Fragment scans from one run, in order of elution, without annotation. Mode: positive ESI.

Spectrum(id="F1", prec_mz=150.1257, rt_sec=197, mass=np.array([135.1038,134.0940,150.1271,120.0803,136.1058,122.0984,106.0661,105.0581,69.0917,107.0852,121.0846,108.0739,119.0761,140.9620,135.0728,134.9479]), h=np.array([10000,3455,1777,1170,1137,695,684,607,596,574,574,530,486,486,397,221]))

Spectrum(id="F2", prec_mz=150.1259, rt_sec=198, mass=np.array([135.1029,134.0961,150.1285,120.0809,91.0537,136.1083,118.0702,119.0718,123.0195,124.0791,107.0709,133.0888,93.0739,123.0990,122.0919,122.0150,146.0952,124.0148,136.0136,135.9811,135.0567]), h=np.array([10000,9126,2261,2213,1220,1220,897,837,837,729,706,670,658,658,634,610,562,526,514,454,407]))

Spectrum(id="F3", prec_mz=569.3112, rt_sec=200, mass=np.array([569.3123,116.0693,327.7194,102.0569,231.0944,129.0995,167.1158,328.2196,555.2449,427.2918,514.3071,357.6830,507.0392,404.6845,566.2507,208.1132,157.0581,376.7116,330.9944,514.7495,252.1035,368.9148,171.1144,185.1686,195.1492,292.0916,355.0905,256.1390]), h=np.array([10000,4382,3882,3293,2705,2500,2412,2383,2383,2354,2294,2118,2118,2089,2089,1970,1941,1941,1912,1912,1824,1824,1794,1794,1794,1794,1794,1765]))

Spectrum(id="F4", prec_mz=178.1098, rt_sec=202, mass=np.array([170.0954,171.0982,157.0887,156.0795,133.0314,124.0436,153.0559,175.0060,160.9907,158.9669,135.9440,158.0773,149.1200,172.0347,130.9689,148.1083,169.0976,155.9925,171.9016,158.1049,127.1369,96.9397,171.8389,159.9697]), h=np.array([10000,2109,1877,892,641,604,604,595,576,558,520,520,493,446,428,363,363,344,344,334,288,269,260,251]))

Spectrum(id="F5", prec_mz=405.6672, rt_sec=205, mass=np.array([384.1600,383.6588,326.1260,290.1340,246.1297,116.0697,205.0986,386.8775,299.1361,231.1165,215.1372,129.1083,368.6558,367.7965,259.9922,305.8076,171.0549,277.1248,127.0362,130.0825,215.0963,183.1462,249.9505,265.1390,391.7113,199.9075,362.9766,371.0403]), h=np.array([10000,6128,4436,4041,4006,3577,3477,3311,3145,2947,2749,2715,2615,2351,2285,2285,2252,2252,2152,2152,2152,2086,1987,1987,1987,1953,1953,1953]))

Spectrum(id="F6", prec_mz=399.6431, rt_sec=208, mass=np.array([343.1041,321.1238,334.1011,130.0491,326.1160,312.1254,379.1475,345.1035,396.1080,354.0697,157.0669,341.0450,336.0495,372.0655,201.1019,269.1295,361.1238,203.0710,256.1390,128.0383,227.0634,344.1097,120.0794,265.0851,294.0678]), h=np.array([10000,3616,2844,2593,1866,1704,1704,1630,1615,1451,1437,1437,1260,1171,1126,1126,1111,1096,1096,1082,1067,1052,1037,1037,1022]))

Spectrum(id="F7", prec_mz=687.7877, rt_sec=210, mass=np.array([584.7280,440.6798,658.7803,659.3985,380.1853,676.7334,679.7966,606.8346,326.1503,190.0950,581.2585,199.1792,187.1104,394.1650,469.2368,569.0875,433.1172,397.6776,532.7131,173.0964,678.3186,684.8653,147.0713,467.2472,636.7574,379.1964,668.7994,205.0814]), h=np.array([10000,9509,7903,7779,7654,7533,7533,7284,7163,6913,6913,6789,6543,6543,6418,6298,6173,6048,6048,5557,5557,5557,5433,5433,5433,5308,5308,5187]))

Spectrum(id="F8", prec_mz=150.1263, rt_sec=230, mass=np.array([135.1049,134.0959,136.1077,120.0817,107.0729,150.1261,106.0656,134.9203,148.1063,105.0582,138.9514,93.0682,119.0762,134.9365,108.9634,136.1436,122.0568,121.0847,107.9809,134.9688,138.0427]), h=np.array([10000,7104,2197,2124,1953,1843,1245,793,745,684,684,647,598,574,562,537,513,439,415,366,256]))

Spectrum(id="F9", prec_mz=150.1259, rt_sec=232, mass=np.array([135.1038,134.0961,120.0791,136.1092,120.1144,95.0873,119.0958,107.0725,116.9274,123.0946,121.0902,117.0565,119.0719,106.0638,134.9402,148.1108,150.1262,94.0712,122.0986,122.0568,104.9379,108.0748]), h=np.array([10000,5078,3416,2026,1115,926,912,883,869,839,796,781,781,767,724,651,651,637,593,579,449,420]))

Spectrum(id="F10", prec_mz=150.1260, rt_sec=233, mass=np.array([135.1046,134.0958,150.1266,120.0823,136.1094,119.0698,118.0657,93.0548,108.8991,120.9272,133.0981,137.1091,93.0702,121.0892,107.0833,132.9626,122.0151,142.9469,137.9166]), h=np.array([10000,4385,2361,2023,1802,685,601,590,569,548,527,527,485,485,453,358,348,316,306]))

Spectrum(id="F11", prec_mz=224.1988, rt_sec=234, mass=np.array([224.1993,210.1836,201.1827,222.1852,96.0800,101.9498,194.0830,215.1940,137.1368,160.1440,130.9415,208.2027,154.1386,137.9678,139.1190,145.0674,103.9432,110.0880,153.0632,142.9766,177.0008,207.1753,208.1045,140.9549,168.0381,209.2038,135.0797,138.0940]), h=np.array([10000,1251,702,678,555,479,446,436,356,356,351,346,332,303,299,299,294,294,294,289,289,289,289,284,284,284,275,275]))

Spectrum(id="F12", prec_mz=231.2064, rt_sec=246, mass=np.array([231.2061,222.2025,220.1986,209.2286,209.2010,127.1077,97.9928,126.9933,155.0294,125.0986,208.1993,129.9324,170.9243,95.0891,143.9812,125.1231,211.1821,224.2016,140.0444,151.0998,188.9630,200.1659,211.9810,206.9832,205.0040,149.0810,196.1653,210.1826]), h=np.array([10000,1617,1344,1321,1299,1276,1252,1230,1207,1185,1185,1161,1161,1116,1116,1093,1093,1093,1071,1048,1048,1025,1025,1002,980,911,889,889]))

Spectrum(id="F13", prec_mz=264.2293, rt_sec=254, mass=np.array([264.2326,146.9362,144.9527,222.9333,120.9623,121.0695,142.0845,195.1162,155.0836,254.9274,146.1123,175.1421,238.9606,246.2198,106.0623,128.1062,233.1298,93.0664,138.9821,135.1133,146.0954,104.9829,122.9777,217.0387,196.0654]), h=np.array([10000,1666,1428,1428,1381,1333,1333,1285,1238,1238,1214,1095,1095,1095,1071,1024,1024,1000,1000,928,881,809,786,762,476]))

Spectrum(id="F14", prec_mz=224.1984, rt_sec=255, mass=np.array([224.1997,215.1930,210.1843,208.2043,101.9507,182.1552,222.1819,220.2063,183.0840,206.1953,209.2007,147.1363,119.0806,119.1218,163.0528,154.1536,159.1376,216.1948,98.0953,117.1060,158.0499,161.1429,125.0631,160.9883,114.9943,144.9765,184.9549,211.1852]), h=np.array([10000,1896,1478,1362,978,604,582,516,489,472,450,401,379,368,368,363,357,357,352,352,352,352,346,346,341,335,335,335]))

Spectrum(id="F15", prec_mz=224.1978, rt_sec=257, mass=np.array([224.1998,208.2007,119.9597,154.1414,153.9932,137.9564,158.9696,210.1839,101.9525,139.0525,133.0981,110.1007,215.1958,182.9118,141.9577,219.0782,182.1509,222.1836,119.1198,96.0952,116.9361,117.9778,211.2056,222.2237,211.1366,157.0159,96.0816,195.0272]), h=np.array([10000,3230,1759,1718,1595,1493,1493,1411,1390,1309,1288,1227,1207,1186,1166,1166,1145,1125,1084,1063,1063,1063,1063,1063,1022,941,920,880]))

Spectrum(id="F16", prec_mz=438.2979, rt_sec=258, mass=np.array([438.3000,162.1284,319.6913,275.2007,304.2189,171.1094,151.0432,263.1624,152.0999,163.1318,173.0989,188.9196,128.0611,177.0859,276.9334,422.3291,127.0361,162.0482,172.0740,174.0113,236.0957,321.0556,268.8819,131.0671,329.8916,279.1502,314.1360,161.1273]), h=np.array([10000,3625,1088,1042,997,982,936,891,876,861,861,846,831,831,831,815,801,801,801,786,786,786,770,755,755,740,740,725]))

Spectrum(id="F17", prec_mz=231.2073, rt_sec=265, mass=np.array([231.2073,217.1907,217.1570,222.2232,224.2006,95.0852,222.1979,213.0458,208.1901,209.1954,180.1603,142.0534,225.2059,98.0085,119.0392,151.0729,117.9603,200.0955,127.0045,210.1913,100.1140,99.0099,96.0892,157.0131,171.1508,226.1925]), h=np.array([10000,1802,1696,1643,1307,1290,1237,1219,1201,1166,1131,1113,1113,1078,1042,972,954,954,936,936,901,848,778,778,778,778]))

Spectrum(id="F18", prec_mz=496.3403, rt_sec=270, mass=np.array([496.3389,136.1079,481.3495,137.0919,248.9223,161.0792,237.1007,483.1245,145.0987,135.1053,171.1223,185.0334,370.9247,400.2291,234.9288,109.1068,231.1313,227.1486,478.2984,248.8971,400.9461,456.1667,338.1003,221.0738,377.0906,254.9112,310.1133,358.9000]), h=np.array([10000,7144,6665,5479,5396,5317,4919,4919,4841,4602,4602,4524,4524,4443,4365,4285,4207,4048,4048,3967,3889,3889,3809,3730,3730,3650,3650,3650]))

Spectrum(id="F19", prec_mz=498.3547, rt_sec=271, mass=np.array([498.3580,129.1034,302.0560,496.3428,145.0458,315.1485,349.1599,197.1588,436.1865,120.0859,143.9358,312.8808,388.8165,375.2604,377.1635,157.0879,163.1111,362.3009,438.2631,262.1201,316.9494,316.1491,211.0605,261.1061,344.0948,348.1900,367.2422,192.9424]), h=np.array([10000,2119,1984,1984,1902,1848,1820,1766,1766,1740,1740,1740,1711,1658,1658,1631,1631,1631,1603,1576,1576,1522,1494,1494,1359,1332,1305,1277]))

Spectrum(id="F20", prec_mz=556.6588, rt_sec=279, mass=np.array([116.0704,120.0766,110.0716,392.2010,328.7113,117.0802,490.1928,385.2304,529.2590,343.1432,407.2470,246.1354,118.0771,103.0525,349.7145,420.2249,498.3250,504.1125,358.8961,263.1361,382.1741,329.7036,245.1279,251.1502,555.1483,288.9269,302.1359,393.2008]), h=np.array([10000,2673,2283,2261,2174,1826,1522,1392,1370,1305,1305,1283,1261,1218,1218,1218,1218,1218,1174,1152,1152,1130,1108,1108,1065,1044,1022,1022]))

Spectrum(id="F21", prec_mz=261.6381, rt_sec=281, mass=np.array([206.9265,188.0834,162.1393,187.0884,131.0852,163.0885,105.0664,201.1669,217.0531,222.1315,193.0173,246.1262,126.9800,157.0433,213.1274,230.0977,119.0849,234.0086,185.1282,161.1323,236.9557,238.9481,109.0694]), h=np.array([10000,7801,7583,7476,7033,6927,6702,6483,6483,6153,6046,6046,5934,5934,5934,5934,5715,5715,5606,5496,5496,5496,5387]))

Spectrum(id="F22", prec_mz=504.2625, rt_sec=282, mass=np.array([504.2607,502.4616,487.2516,291.9763,336.0870,333.9632,474.1812,468.2108,256.9075,219.0810,145.0939,270.1331,146.0496,416.6955,486.2448,281.1320,331.8934,332.1182,340.8468,248.1285,260.0945,386.2352,337.2549,397.7525,405.1294,133.1003,191.0592,291.1573]), h=np.array([10000,2086,1420,991,991,858,784,769,754,740,725,725,710,710,710,695,695,681,681,666,666,666,636,636,636,621,621,621]))

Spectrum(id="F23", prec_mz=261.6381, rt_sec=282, mass=np.array([236.1170,236.9434,139.0336,98.9863,123.0813,195.1299,156.0621,196.8574,208.9468,246.9543,152.0654,188.0970,113.0012,173.0202,163.1469,244.1040,212.9647,244.7574,111.1178,158.1050,259.1260,255.1274,172.9492,242.2450,175.1472,171.0755,200.0985,158.0549]), h=np.array([10000,9550,9397,9245,8790,8183,7882,7882,7882,7882,7729,7428,7122,7122,6974,6821,6668,6367,6061,5760,5607,5459,5000,4852,4395,3638,3334,2729]))

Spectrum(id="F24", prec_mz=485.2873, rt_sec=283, mass=np.array([369.0260,104.1058,239.1111,424.2533,221.1360,412.2848,413.2806,483.2382,368.2197,456.2730,382.8749,196.0707,175.1445,240.0692,420.2374,289.0691,403.8525,167.1031,311.1797,434.1927,243.0296,370.2351,447.3724,466.2964,411.9153,229.0904,450.2014,469.0638]), h=np.array([10000,9365,9116,9116,8608,8608,8481,7974,7847,7847,7720,7593,7471,7471,7217,7090,7090,6709,6582,6455,6328,6328,6328,6201,5947,5825,5825,5825]))

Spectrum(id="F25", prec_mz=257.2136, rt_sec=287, mass=np.array([132.1021,121.1001,133.1045,127.1124,152.0654,181.0619,234.9411,137.1300,150.9533,164.9695,214.9151,95.0853,170.9272,238.2472,147.0422,135.1146,158.9269,140.0069,119.9530,205.0128,157.0158,207.9871,164.0455]), h=np.array([10000,2208,2086,1871,1687,1687,1656,1626,1626,1626,1595,1503,1411,1381,1257,1227,1227,1196,1135,1074,1043,951,675]))

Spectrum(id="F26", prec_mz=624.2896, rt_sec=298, mass=np.array([477.2489,478.2480,374.2161,465.2870,136.0809,307.1484,274.0527,102.0529,107.0832,133.1026,490.2502,351.1768,211.1100,381.2294,392.2229,440.2198,624.2883,137.0974,410.1521,490.1930,622.0156,297.1304,477.0066,550.2638,225.1374,184.0790,240.9210,320.1787]), h=np.array([10000,3472,2412,2025,1962,1929,1865,1832,1832,1832,1832,1769,1736,1736,1736,1704,1704,1672,1672,1672,1672,1639,1639,1639,1608,1576,1576,1576]))

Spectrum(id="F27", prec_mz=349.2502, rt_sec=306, mass=np.array([146.1177,100.1131,261.1453,175.1523,143.0324,287.9129,231.1584,189.0945,151.0736,97.9928,205.1637,142.9776,214.1687,228.9729,109.0673,299.1233,331.1466,151.0412,257.8332,324.9216,165.0896,125.0608,207.1021,266.9303,109.1003,161.1347,205.1266,228.0012]), h=np.array([10000,7603,2335,1896,1716,1577,1556,1497,1437,1398,1377,1277,1277,1277,1257,1257,1257,1218,1218,1218,1177,1158,1138,1138,1098,1098,1098,1098]))

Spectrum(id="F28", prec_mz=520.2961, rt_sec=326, mass=np.array([199.2080,461.2305,337.2346,305.2048,146.9832,283.2244,262.0090,111.1146,315.2468,355.8828,272.9766,462.2318,117.0566,191.1005,419.1408,471.9045,351.8918,145.0748,408.8354,111.0214,361.1736,104.1089,338.2403,463.2423,237.0998,245.1531,457.3281,186.0419]), h=np.array([10000,8794,7480,4724,4690,4551,3794,3621,3484,2725,2690,2656,2449,2345,2311,2311,2103,2069,2035,2000,2000,1931,1931,1931,1827,1827,1827,1793]))

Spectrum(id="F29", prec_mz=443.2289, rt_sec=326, mass=np.array([443.2333,277.9146,175.1472,226.1121,169.9425,322.8982,220.9319,333.8906,356.8859,399.1789,368.8847,212.0451,340.1969,353.8545,258.1436,424.3560,247.2047,441.1943,227.1278,354.8998,228.0826,367.2353,441.3190,375.1609,237.8788,316.8933,355.8753,427.2513]), h=np.array([10000,1663,1499,1451,1405,1288,1265,1241,1241,1218,1171,1077,1077,1054,1030,1030,960,960,867,843,797,797,797,750,632,632,562,562]))

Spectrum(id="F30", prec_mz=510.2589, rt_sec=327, mass=np.array([184.0722,104.1082,510.2647,185.0756,105.1101,245.0840,193.0928,167.0848,232.9255,179.0853,478.2715,116.1065,236.9276,441.7696,197.0777,309.0973,161.1345,133.1024,453.1953,208.1245,307.1479,493.2372,123.0370,98.9821,135.0056,450.3949,507.3615,186.0768]), h=np.array([10000,7427,3237,2839,2417,2084,1774,1486,1420,1396,1396,1353,1331,1331,1219,1175,1131,1108,1108,1086,1064,1042,1020,998,998,998,998,975]))

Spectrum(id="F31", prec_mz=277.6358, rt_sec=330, mass=np.array([181.0347,241.1028,212.9817,162.9331,131.0045,145.1104,219.0010,230.9623,184.0806,164.0273,166.0881,107.0928,139.0267,226.0157,251.0804,147.0805,104.1073,133.0334,193.9609,177.0907,236.9919,125.0007,176.9980,193.0860,180.9551,240.1029,188.9165,233.0711]), h=np.array([10000,6250,6069,5981,5806,5806,5713,5625,5444,5269,5269,5181,5088,5000,5000,4910,4731,4731,4644,4553,4553,4465,4465,4465,4375,4285,4197,4197]))

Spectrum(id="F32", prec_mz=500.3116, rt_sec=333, mass=np.array([104.1074,184.0720,124.9991,416.1465,438.1464,98.0993,111.1177,127.0314,186.0633,411.1396,498.3155,152.0676,340.2477,372.1748,392.2697,441.2220,199.0243,196.0817,105.1091,146.9792,226.9424,185.0611,181.0268,176.9875,221.1564,401.0811,295.9579,365.2426]), h=np.array([10000,6777,2444,1862,1805,1666,1666,1611,1444,1444,1444,1417,1417,1417,1417,1417,1361,1333,1306,1306,1306,1278,1250,1222,1222,1222,1166,1166]))

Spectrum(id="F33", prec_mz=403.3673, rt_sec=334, mass=np.array([143.1161,277.1414,258.8854,225.1580,290.1355,224.1497,131.1133,191.1738,348.8660,144.1181,181.0857,217.1935,296.2010,275.1538,132.1192,245.0809,347.1990,401.2922,177.1664,317.0556,315.1448,114.0885,138.9630,257.0793,140.0325,191.0781,277.1878,375.0945]), h=np.array([10000,1520,1388,1366,1366,1344,1322,1322,1322,1300,1256,1256,1256,1212,1168,1168,1079,1079,1057,1057,1035,1013,991,969,947,925,903,903]))

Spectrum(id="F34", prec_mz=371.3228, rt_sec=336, mass=np.array([268.2613,269.2645,97.1004,334.1775,337.1543,173.0279,355.1693,147.9992,241.1017,142.0510,249.1576,324.1805,157.0481,113.8978,151.1512,153.0903,169.0406,330.0247,190.9984,291.2181,192.0561,204.0107,194.0188,197.0834,236.1381,259.9369,309.1608,284.1094]), h=np.array([10000,6611,3193,2737,2605,2117,2085,2052,1987,1890,1890,1890,1857,1824,1824,1792,1792,1759,1726,1726,1694,1694,1661,1661,1661,1628,1628,1531]))

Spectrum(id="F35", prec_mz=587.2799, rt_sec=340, mass=np.array([437.1936,173.0793,438.1969,184.0717,501.1837,376.2170,440.2149,166.9459,416.1270,143.0417,225.1191,375.4608,446.1475,292.1288,455.8004,175.0810,422.2504,423.1628,435.8040,563.1761,177.9923,222.1756,334.0684,453.7886,499.1511,562.8503,161.0158,376.0085]), h=np.array([10000,6201,2250,1588,1285,1172,1172,1153,1077,1058,1058,1021,983,964,964,945,945,927,927,889,870,870,870,870,870,870,851,851]))

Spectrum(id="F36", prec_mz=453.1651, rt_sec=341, mass=np.array([280.2629,453.1690,281.2615,222.1461,149.0640,399.1942,236.1443,241.0382,314.0508,290.9295,234.1118,440.8210,200.0955,353.1505,258.0856,162.1315,363.0591,184.0707,222.1877,342.2404,337.2150,345.8803,235.1453,414.2651,308.8037,260.8940,145.0986,165.0230]), h=np.array([10000,3352,2615,2046,1761,1704,1676,1676,1676,1620,1534,1505,1477,1477,1449,1421,1421,1335,1335,1250,1221,1221,1193,1193,1165,1136,1108,1108]))

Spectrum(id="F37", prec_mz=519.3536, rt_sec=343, mass=np.array([184.0709,391.1760,285.0266,361.1966,517.3518,211.1103,311.1872,336.2824,519.3575,312.1252,171.0679,461.2696,140.1389,373.2786,394.2639,441.2357,129.0517,186.0774,163.1268,307.2291,494.3399,185.0727,424.4917,516.2870,249.1079,410.1849,310.2189,410.2212]), h=np.array([10000,1207,1088,1038,1021,969,919,919,919,901,867,867,850,850,850,850,833,833,816,816,816,800,800,800,782,782,765,765]))

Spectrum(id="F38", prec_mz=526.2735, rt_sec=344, mass=np.array([168.0774,184.0721,104.1077,469.2331,116.1173,169.0768,400.0854,313.2753,309.2478,123.1143,143.0704,187.0011,252.0877,150.0668,242.1166,110.0087,193.0779,185.9845,381.2057,102.9555,121.1028,290.1831,468.1069,146.9770,319.0860,341.2654,176.9902,231.9942]), h=np.array([10000,2168,1604,1547,1315,1287,1214,1098,1069,954,954,925,925,881,867,853,853,838,838,809,809,795,795,781,781,781,766,751]))

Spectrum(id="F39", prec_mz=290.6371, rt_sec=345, mass=np.array([184.0746,240.0976,124.9994,112.9898,119.0879,104.1072,166.0601,162.9499,198.9643,117.0648,251.0929,154.9377,105.0725,133.0954,184.9572,95.0909,113.9932,167.0408,179.0372,130.0774,168.0301,248.9813,283.1270,275.0909,192.9537,223.0630,285.1062,171.0932]), h=np.array([10000,7886,6104,4563,4048,3142,2961,2900,2839,2749,2659,2507,2206,2206,2114,2054,2054,2054,1993,1934,1934,1903,1903,1873,1843,1843,1813,1782]))

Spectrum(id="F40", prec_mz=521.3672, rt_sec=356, mass=np.array([184.0733,460.2476,459.2592,185.0777,242.9965,461.2968,98.0994,321.2556,281.1558,306.1591,500.0691,437.3273,349.2278,435.1741,186.9825,461.7656,164.9237,318.0673,339.2985,365.2645,105.1073,519.3201,104.1102,125.0010,207.9960,350.7171,116.1069,506.1580]), h=np.array([10000,2610,2072,1335,1127,944,870,870,821,809,784,772,748,748,723,723,711,698,698,698,686,686,674,662,662,662,649,649]))

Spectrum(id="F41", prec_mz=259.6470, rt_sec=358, mass=np.array([184.0711,104.1082,180.9555,112.9927,192.9572,130.9980,172.9585,208.0083,244.0229,176.9325,199.0951,125.0344,151.0146,231.9706,105.1094,107.0855,158.9221,184.1118,240.2701,254.9889,162.9414,226.0077,228.9794,241.2645,216.9758,118.9246,97.1007,119.0830]), h=np.array([10000,7432,7158,7109,4954,4817,3027,2935,2891,2844,2708,2661,2615,2615,2568,2568,2568,2568,2568,2568,2522,2522,2477,2477,2432,2385,2339,2339]))

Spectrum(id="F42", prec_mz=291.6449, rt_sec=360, mass=np.array([184.0725,240.1014,125.0006,104.1074,112.9892,181.0221,166.0609,180.9560,139.0268,210.9671,183.0278,119.0880,131.0010,133.0983,192.9565,105.0699,162.9476,185.0726,241.1038,175.1475,253.1020,136.9338,167.0429,226.0107,176.0521,158.0352,246.0455,263.1240]), h=np.array([10000,9512,6831,6387,5566,4434,3635,3193,3081,2727,2639,2505,2461,2373,2306,2262,2262,2129,2084,2062,2040,2018,1996,1951,1685,1663,1597,1575]))

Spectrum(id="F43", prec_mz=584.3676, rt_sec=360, mass=np.array([184.0742,584.3751,104.1076,105.1117,160.9987,185.0750,469.3148,450.1938,125.0611,248.0349,199.0418,119.0851,561.1916,75.9832,429.1628,550.2976,143.0066,373.6595,523.2565,162.0002,384.2867,158.9648,502.3323,402.4706,382.8600,326.1541,162.9592,196.0683]), h=np.array([10000,9702,9141,2050,1733,1628,1331,1191,1173,1138,1121,1104,1104,1086,1086,1068,1051,1033,1033,1016,963,945,945,928,911,893,876,876]))

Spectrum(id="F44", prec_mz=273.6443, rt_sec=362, mass=np.array([112.9911,184.0741,240.1000,104.1057,162.9488,118.9204,180.9539,131.0044,228.9787,181.0255,112.0174,168.0871,252.1381,139.0308,217.0410,167.0438,212.9691,167.0771,95.0852,130.0212,163.9449,241.1126,254.9915,213.0061,230.9676,135.1121,136.9326,151.0141]), h=np.array([10000,8418,7104,6177,5405,4324,3438,3359,3359,3281,3049,2625,2549,2510,2510,2471,2471,2433,2317,2240,2240,2240,2240,2201,2201,2162,2124,2124]))

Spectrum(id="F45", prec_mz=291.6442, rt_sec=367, mass=np.array([112.9925,184.0711,104.1084,180.9545,198.9674,154.0943,108.0120,118.9243,253.1191,98.9883,254.9873,167.0440,280.0585,156.0398,193.9560,228.9759,236.9903,105.0713,222.0159,97.9692,98.0973,181.0324,240.0322,168.9347,207.9930,119.0827,206.0599,131.0022]), h=np.array([10000,9648,9019,6782,6646,5732,4685,4685,4685,4475,4407,4265,4265,4126,4126,4126,4126,4055,4055,3987,3987,3916,3916,3845,3845,3706,3706,3635]))

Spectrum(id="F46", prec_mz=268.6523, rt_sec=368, mass=np.array([98.9854,266.2870,192.9608,122.9688,201.0766,238.9511,177.1334,117.0694,123.1123,189.0508,221.1330,135.1146,192.9094,136.9315,184.9738,112.9928,240.0938,244.0231,151.1489,221.8528,235.0570,139.0735,175.1498,211.2083,188.9085,245.1093,191.2407,104.1114]), h=np.array([10000,1750,1625,1550,1500,1500,1450,1425,1425,1375,1324,1300,1274,1250,1175,1100,1100,1100,1075,1075,1050,925,900,900,825,800,650,625]))

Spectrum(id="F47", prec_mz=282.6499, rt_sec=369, mass=np.array([228.9758,184.0742,172.9468,243.1330,114.0274,131.0031,236.9697,246.9890,95.0860,182.9357,136.9339,186.0824,184.9818,98.9863,165.1677,115.0177,123.1202,139.0272,109.1046,113.9912,158.0323,254.1077,133.9994,192.0395,105.1112,179.0561,207.9983,211.9724]), h=np.array([10000,5190,3367,2852,2612,2474,2336,2336,2268,2268,2200,2200,2166,2028,1993,1959,1959,1959,1890,1890,1890,1890,1855,1855,1821,1821,1821,1821]))

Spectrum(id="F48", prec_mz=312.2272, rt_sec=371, mass=np.array([98.9851,253.2045,176.9612,93.0682,289.1129,113.9318,250.9358,210.9624,224.9075,192.9646,165.1254,200.9523,260.8491,165.9755,188.8975,260.9199,211.0000]), h=np.array([10000,1276,1221,1057,1002,966,892,874,874,838,820,783,783,656,601,565,401]))

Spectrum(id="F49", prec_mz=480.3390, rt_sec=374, mass=np.array([104.1084,308.2918,184.0725,339.2884,168.0782,105.1083,173.0777,185.0707,256.1423,309.3041,124.1278,99.0496,170.0850,98.1031,173.0568,431.8210,125.0024,135.1139,437.1808,281.1685,150.0644,311.2532,117.1103,337.2809,222.1225,478.3613,199.0357,265.2454]), h=np.array([10000,5024,4204,4180,2585,2198,2004,2004,1908,1812,1498,1473,1401,1377,1377,1377,1353,1281,1256,1232,1208,1183,1111,1087,1063,1039,1014,1014]))

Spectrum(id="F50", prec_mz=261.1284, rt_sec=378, mass=np.array([118.9191,104.1068,154.9397,136.9289,162.9473,166.0667,180.9555,124.9999,112.9904,67.0378,178.9785,210.9647,228.9794,130.0251,184.0736,153.9308,216.9768,88.9822,102.9261,155.9721,207.9806,152.0379,181.9622,232.2059,120.9180,234.9494,160.9600,220.9666]), h=np.array([10000,5664,4180,3691,3047,2598,2031,1895,1738,1699,1582,1543,1523,1426,1426,1367,1309,1270,1230,1152,1074,1055,1055,1035,1016,1016,996,996]))

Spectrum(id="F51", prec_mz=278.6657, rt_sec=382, mass=np.array([184.0741,162.9469,112.9910,104.1055,236.9860,192.9575,244.0271,210.9662,180.9589,240.0334,194.9348,228.9781,254.9986,136.9295,181.9607,208.0032,154.9419,135.9213,260.7248,125.0009,270.1568,174.9513,233.0969,237.1280,226.0270,258.0413,148.1185,212.9770]), h=np.array([10000,6353,5581,5029,4834,4668,3840,3206,3149,3040,2651,2651,2625,2458,2430,2375,2209,1989,1989,1962,1906,1851,1824,1768,1741,1713,1685,1685]))

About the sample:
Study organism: Scleractinia
Acquired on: maXis
Preparation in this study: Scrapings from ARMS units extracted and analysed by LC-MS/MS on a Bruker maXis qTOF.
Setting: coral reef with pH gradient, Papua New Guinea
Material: ARMS unit scrapings
Method: maXis qTOF LC-MS
Title: Papua New Guinea pH gradient ARMS
Tags: marine, coral, ARMS
Accession: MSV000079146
